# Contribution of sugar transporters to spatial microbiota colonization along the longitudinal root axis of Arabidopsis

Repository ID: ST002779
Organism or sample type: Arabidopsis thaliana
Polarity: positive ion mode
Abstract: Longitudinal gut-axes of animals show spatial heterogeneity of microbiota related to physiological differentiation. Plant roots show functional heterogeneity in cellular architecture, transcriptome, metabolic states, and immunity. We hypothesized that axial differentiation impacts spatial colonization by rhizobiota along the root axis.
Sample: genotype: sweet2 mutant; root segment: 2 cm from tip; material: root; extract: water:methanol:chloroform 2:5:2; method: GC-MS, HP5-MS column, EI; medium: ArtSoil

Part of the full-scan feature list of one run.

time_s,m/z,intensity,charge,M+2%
778,232.0,1.0e3,-,-
778,305.1,2.0e3,-,-
778,163.0,9.7e2,-,-
779,345.1,3.9e3,1,17
779,255.1,3.3e3,-,-
779,360.1,1.1e3,1,-
779,256.0,1.1e3,-,-
779,330.0,1.0e3,-,-
779,309.1,2.5e3,-,-
779,257.0,1.1e3,-,-
780,307.1,1.0e3,-,-
781,100.0,8.2e3,-,-
781,114.0,1.6e3,-,-
781,113.0,2.9e3,-,-
782,101.0,2.5e3,-,-
782,103.0,6.9e3,-,-
782,143.0,3.4e3,-,-
782,155.0,2.2e3,-,-
782,116.0,2.0e3,-,-
782,190.0,1.8e3,-,-
782,81.0,1.6e3,-,-
782,317.1,1.5e3,1,-
782,231.0,1.3e3,-,-
782,245.0,1.2e3,-,-
782,261.0,1.1e3,-,-
782,273.0,9.7e2,-,-
782,129.0,8.4e3,-,-
782,189.0,6.4e3,-,-
782,243.1,3.6e3,-,-
782,160.9,2.1e3,-,-
782,142.0,1.9e3,-,-
782,260.1,1.8e3,-,-
782,171.0,1.8e3,-,-
782,176.9,1.2e3,-,-
782,145.0,1.2e3,-,-
782,244.0,1.0e3,-,-
783,70.0,3.2e3,-,-
783,157.0,2.1e3,-,-
784,330.1,1.2e3,-,-
784,209.0,2.2e3,1,13
